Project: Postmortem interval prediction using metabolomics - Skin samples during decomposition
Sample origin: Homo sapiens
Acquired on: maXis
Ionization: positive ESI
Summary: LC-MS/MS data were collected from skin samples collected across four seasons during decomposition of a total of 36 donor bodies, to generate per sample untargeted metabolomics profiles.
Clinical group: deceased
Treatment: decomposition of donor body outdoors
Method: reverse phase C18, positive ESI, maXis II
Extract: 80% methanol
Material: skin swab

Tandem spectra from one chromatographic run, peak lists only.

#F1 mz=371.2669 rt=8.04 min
231.112:9
245.049:7
245.130:5
253.193:3
331.125:8
341.376:2
346.177:6
351.201:5
351.306:10
352.230:5
354.292:7
371.270:100

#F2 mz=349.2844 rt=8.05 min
82.991:100
126.123:6
127.153:17
129.129:4
141.156:6
142.168:16
209.175:4
223.141:9
237.124:19
245.126:16
265.703:4
276.263:9
315.269:16
332.314:21
347.234:12

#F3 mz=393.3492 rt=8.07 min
83.088:45
91.055:50
107.080:54
109.071:50
111.113:89
119.083:53
133.105:62
145.097:93
149.130:45
155.073:45
157.095:82
159.122:91
161.127:56
163.151:44
165.163:70
172.971:59
173.131:62
175.137:46
177.172:46
185.140:69
187.139:49
199.210:54
201.162:69
207.202:52
227.186:53
251.025:50
251.054:44
253.202:100
255.206:84
275.209:59
311.237:59
313.294:62
315.307:51
377.310:60
391.242:47
391.330:53

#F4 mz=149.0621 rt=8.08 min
105.034:11
149.061:100

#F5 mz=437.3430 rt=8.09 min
101.054:2
161.095:3
167.095:2
183.136:3
185.131:2
205.157:5
229.200:3
237.113:4
243.206:3
245.217:2
247.138:3
247.199:4
266.094:3
267.264:3
269.162:3
271.210:2
273.143:2
281.177:5
282.165:2
283.230:3
291.077:3
297.130:3
327.233:3
336.279:3
365.240:3
369.308:2
377.343:2
399.288:3
401.320:2
417.343:2
420.340:3
420.681:2
435.259:4
435.344:3
435.374:2
437.340:100

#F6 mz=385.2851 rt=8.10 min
91.047:1
97.104:8
109.064:2
111.080:4
119.090:5
121.092:4
127.153:4
135.114:4
145.125:5
151.085:4
157.087:4
179.011:2
187.140:3
191.173:3
212.147:3
216.109:1
227.193:2
239.275:3
245.125:18
246.130:4
286.159:4
323.163:4
338.282:3
342.325:1
343.158:3
347.335:2
349.334:3
367.333:6
369.117:4
370.454:1
381.102:1
383.283:3
383.355:3
385.283:100

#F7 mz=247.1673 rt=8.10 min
124.088:100
125.085:13
203.124:16
211.135:11

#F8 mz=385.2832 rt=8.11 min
90.056:1
104.974:3
139.117:1
142.136:3
147.107:2
169.113:2
213.184:1
213.203:1
214.169:1
244.895:1
245.023:2
245.086:2
245.130:17
246.128:2
247.246:1
255.218:1
263.135:2
264.066:1
342.051:1
367.360:1
368.313:1
369.231:1
369.303:2
382.375:1
383.226:2
383.265:3
383.304:1
383.335:2
385.285:100

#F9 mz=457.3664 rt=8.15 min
137.104:69
159.088:64
163.110:56
191.164:41
199.118:43
203.126:62
231.130:41
251.189:70
263.184:51
269.234:64
277.179:68
285.210:45
287.096:20
319.138:45
324.039:41
414.350:100
415.358:37
425.917:19
437.778:27
439.303:21
439.363:81
440.048:21
440.318:61
441.251:40
441.378:43
442.336:38
455.224:51
455.276:36
455.341:81
455.380:76

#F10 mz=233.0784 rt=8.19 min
75.885:3
106.075:7
181.083:9
233.075:100

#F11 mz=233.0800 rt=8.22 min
121.104:6
233.077:100

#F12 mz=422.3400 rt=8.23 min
85.107:24
95.085:29
99.080:24
109.099:13
111.120:16
119.079:15
121.103:17
135.110:33
141.125:20
141.149:34
141.165:74
149.131:19
163.147:13
177.161:32
179.173:13
191.190:17
193.156:15
205.196:13
217.190:21
219.207:28
223.139:100
227.182:22
233.209:16
257.231:18
259.197:13
259.250:18
269.220:26
271.251:19
285.269:23
311.272:17
329.283:13
363.296:62
385.277:13
407.331:16
407.360:25
422.343:18

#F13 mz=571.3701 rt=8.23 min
104.973:2
107.091:3
123.116:2
129.053:2
209.116:2
217.104:4
219.201:3
227.171:3
233.170:3
265.186:2
272.123:3
277.174:2
286.218:2
325.183:2
337.081:2
339.167:2
353.328:3
367.237:8
367.267:5
368.252:3
375.335:2
413.326:2
423.369:8
424.248:3
424.361:2
431.092:2
431.123:2
431.160:5
431.220:15
432.033:3
432.212:6
433.204:3
568.563:2
569.353:3
569.436:13
571.371:100

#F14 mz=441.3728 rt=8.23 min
96.089:14
97.108:13
123.123:11
135.109:11
143.113:13
145.103:10
147.112:13
175.152:16
177.163:15
179.105:10
187.109:13
189.164:12
193.160:14
201.132:12
203.159:10
203.175:12
204.167:12
207.177:17
217.189:10
229.190:11
231.174:12
232.221:10
235.161:15
236.114:13
259.216:19
283.177:10
311.275:10
355.309:13
370.288:10
383.278:10
385.268:11
421.264:10
423.360:15
425.375:14
439.289:34
439.352:100

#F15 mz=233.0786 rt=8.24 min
233.021:15
233.080:100
233.216:11

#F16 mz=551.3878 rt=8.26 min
87.036:8
109.100:11
111.045:12
119.091:6
129.051:8
138.039:6
148.068:6
201.091:6
203.150:4
210.090:4
211.135:7
233.225:6
243.121:5
255.207:9
265.075:13
266.090:7
268.140:4
270.139:5
271.222:6
284.109:10
289.180:5
293.183:7
298.270:4
309.140:5
327.261:8
337.096:14
341.292:7
348.229:5
405.243:9
407.259:5
409.216:9
469.424:6
548.379:5
549.325:7
549.379:30
551.393:100

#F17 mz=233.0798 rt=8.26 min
122.094:100
178.108:57
215.178:98
217.071:81

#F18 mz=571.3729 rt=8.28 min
101.063:1
129.093:1
151.111:1
165.125:1
189.125:1
237.227:1
241.114:1
242.099:1
251.173:1
263.126:1
279.231:1
282.246:1
305.070:2
325.207:1
329.018:1
337.114:1
349.192:1
349.239:2
363.307:1
365.146:1
367.248:3
368.252:2
405.212:1
429.069:1
431.149:2
431.219:28
432.196:4
432.220:3
433.212:1
445.231:1
446.237:2
537.356:1
558.410:1
569.347:1
569.439:5
571.372:100

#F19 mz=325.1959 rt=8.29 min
89.063:20
95.052:14
97.096:18
127.044:10
139.109:14
159.100:11
164.156:14
248.929:19
257.229:12
272.213:9
287.136:13
304.260:7
309.319:12
321.908:5
323.205:15
323.337:15
325.196:100

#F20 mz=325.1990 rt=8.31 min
111.037:18
161.133:7
179.111:8
185.131:5
247.209:8
247.237:4
301.129:9
307.270:9
308.277:11
309.179:8
309.316:8
325.201:100

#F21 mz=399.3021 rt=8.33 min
81.060:8
97.028:6
97.048:5
97.066:1
125.117:5
133.100:5
141.095:5
163.072:4
173.129:5
177.176:4
191.168:2
199.072:5
210.090:2
233.227:4
245.129:7
258.296:3
259.141:4
260.141:7
284.084:1
313.254:4
359.369:6
381.351:7
383.334:3
384.318:5
396.837:1
397.316:6
397.340:4
397.372:4
399.305:100

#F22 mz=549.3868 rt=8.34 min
101.040:20
101.059:28
111.042:75
125.105:20
129.031:39
137.039:100
138.133:28
161.126:24
171.131:22
183.110:24
189.108:20
201.116:25
211.096:20
227.203:34
232.209:20
236.139:25
241.112:27
249.225:39
255.181:22
265.023:30
265.074:90
277.183:32
277.217:44
295.219:62
305.198:25
327.204:31
327.253:88
337.106:89
338.102:39
405.245:65
409.223:41
535.420:24
547.342:33
547.382:33
547.426:26
549.395:77

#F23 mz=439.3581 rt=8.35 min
85.103:8
91.050:8
93.071:11
97.098:9
109.057:10
111.078:9
133.094:8
137.133:8
155.095:8
173.114:10
173.134:9
177.131:13
187.152:8
191.164:9
193.132:9
199.140:11
213.108:8
213.156:8
215.140:15
229.138:8
233.127:8
233.155:23
237.164:9
255.080:9
259.138:10
268.264:9
275.231:10
287.221:9
297.250:10
309.255:9
399.298:92
420.387:8
421.342:45
423.367:20
437.321:21
439.363:100

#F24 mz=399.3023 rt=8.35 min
123.117:8
159.119:7
166.173:7
169.125:6
177.162:8
179.141:5
217.189:5
245.115:9
246.134:3
247.245:5
259.147:10
343.280:3
352.217:1
381.362:4
382.048:5
384.335:5
396.208:2
397.345:5
399.303:100

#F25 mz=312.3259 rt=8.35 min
97.061:4
102.093:3
111.097:3
149.097:3
163.139:1
167.139:2
183.136:3
200.161:4
211.166:4
222.229:3
248.246:2
274.735:3
275.265:2
279.878:2
293.156:4
293.193:3
293.281:3
294.293:2
312.326:100

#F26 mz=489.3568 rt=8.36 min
101.060:9
111.051:12
209.111:9
233.117:100
234.148:5
235.120:15
236.137:13
243.174:21
251.124:13
279.209:14
295.222:12
303.229:7
337.143:10
347.164:10
350.289:13
411.367:24
412.339:3
412.366:9
428.356:11
448.241:15
449.279:27
449.304:24
450.278:21
468.451:9
469.355:10
469.389:9
470.343:14
471.388:7
487.114:9
487.338:76
487.478:12

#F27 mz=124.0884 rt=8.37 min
83.062:4
106.079:7
124.090:100

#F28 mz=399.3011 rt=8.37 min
97.061:6
135.115:3
137.130:3
160.122:3
161.137:3
162.118:3
182.993:3
203.185:3
205.189:4
222.199:3
227.119:3
245.096:2
245.126:3
252.250:4
259.139:3
259.160:5
263.151:3
263.243:2
264.130:1
283.295:1
313.257:5
352.256:4
353.835:2
369.159:1
382.347:3
397.195:4
397.348:2
397.373:2
399.299:100

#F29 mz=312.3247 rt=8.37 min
95.079:7
111.074:7
151.147:4
158.156:4
195.200:4
209.094:3
268.277:7
280.231:5
293.181:6
293.226:7
310.184:5
310.254:7
312.326:100

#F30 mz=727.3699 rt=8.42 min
175.139:3
178.074:3
184.070:4
251.090:3
252.194:3
261.111:3
262.091:3
267.163:4
271.168:4
337.103:100
338.060:3
338.103:21
365.125:8
401.226:4
417.289:3
424.322:5
479.861:3
487.346:3
561.424:3
620.391:3
724.350:5
724.398:9
725.330:3
725.428:16
725.553:5
725.614:3

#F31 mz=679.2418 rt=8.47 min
99.079:5
101.089:3
117.090:4
175.127:4
211.101:3
221.109:3
227.083:3
279.166:4
337.103:43
338.102:13
341.272:3
341.849:4
351.119:4
365.132:100
366.133:15
367.041:3
367.129:7
369.114:3
421.233:3
467.814:3
493.367:5
504.346:3
531.309:3
563.334:4
582.406:3
621.444:4
649.313:4
661.495:5
676.484:3
677.293:5
677.457:15

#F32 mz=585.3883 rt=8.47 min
99.047:4
111.083:4
145.048:3
195.154:3
198.149:2
215.165:3
237.117:3
245.125:3
273.176:3
275.169:2
293.207:2
295.201:2
311.164:3
341.257:2
343.268:3
363.153:3
363.224:4
364.233:2
367.231:2
381.257:5
382.149:3
410.364:3
413.378:4
431.215:4
433.164:2
441.222:4
445.238:24
453.306:2
502.897:2
567.453:5
582.435:3
582.484:3
583.338:3
583.372:3
583.457:18
585.384:100

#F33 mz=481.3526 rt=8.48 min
93.072:37
101.065:33
126.097:40
165.093:28
165.167:52
167.087:24
175.096:35
177.081:42
186.101:38
187.154:54
195.106:29
211.128:42
213.112:29
224.084:23
226.247:36
231.050:35
252.279:27
261.089:51
273.219:23
275.271:25
276.989:35
278.250:27
279.233:30
280.259:32
291.231:36
323.191:38
327.299:21
337.231:32
383.326:24
421.179:34
433.279:34
433.341:32
435.405:25
466.428:32
479.302:22
479.372:100

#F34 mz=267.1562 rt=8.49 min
249.112:9
251.766:3
267.155:100

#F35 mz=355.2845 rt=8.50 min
125.134:68
184.142:37
215.108:73
230.124:34
294.247:57
313.326:34
353.220:31
353.290:100

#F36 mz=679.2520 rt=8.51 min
99.043:5
121.096:4
123.112:4
135.076:3
175.133:4
191.145:3
197.126:4
227.124:4
311.271:4
337.050:5
337.105:54
338.074:4
338.105:9
365.020:7
365.137:100
365.200:4
366.072:5
366.132:14
367.146:5
367.189:4
380.241:4
474.826:3
676.447:4
677.415:8
677.478:11

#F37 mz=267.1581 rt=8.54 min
189.168:11
207.148:11
248.143:9
249.153:6
265.144:8
267.155:100

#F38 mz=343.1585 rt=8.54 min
95.083:10
105.037:32
109.067:6
163.075:100
164.078:15
231.193:6
255.186:8
341.268:13
341.299:11

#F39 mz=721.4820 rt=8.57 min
97.098:3
117.093:4
125.077:3
156.141:3
159.079:3
165.085:3
165.124:4
175.137:6
193.180:4
195.126:4
211.085:5
215.155:3
221.085:3
231.189:3
240.154:3
245.143:3
264.241:3
267.161:4
291.169:4
296.219:3
337.106:13
381.347:4
393.274:4
437.185:7
444.242:4
455.330:4
533.346:4
533.395:8
534.401:5
567.196:4
605.545:3
717.464:4
718.508:3
719.448:10
719.503:19
721.492:100

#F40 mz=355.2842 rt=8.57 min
125.059:14
227.182:8
273.169:10
336.277:8
337.336:8
338.334:9
353.059:7
353.207:4
353.264:10
355.289:100
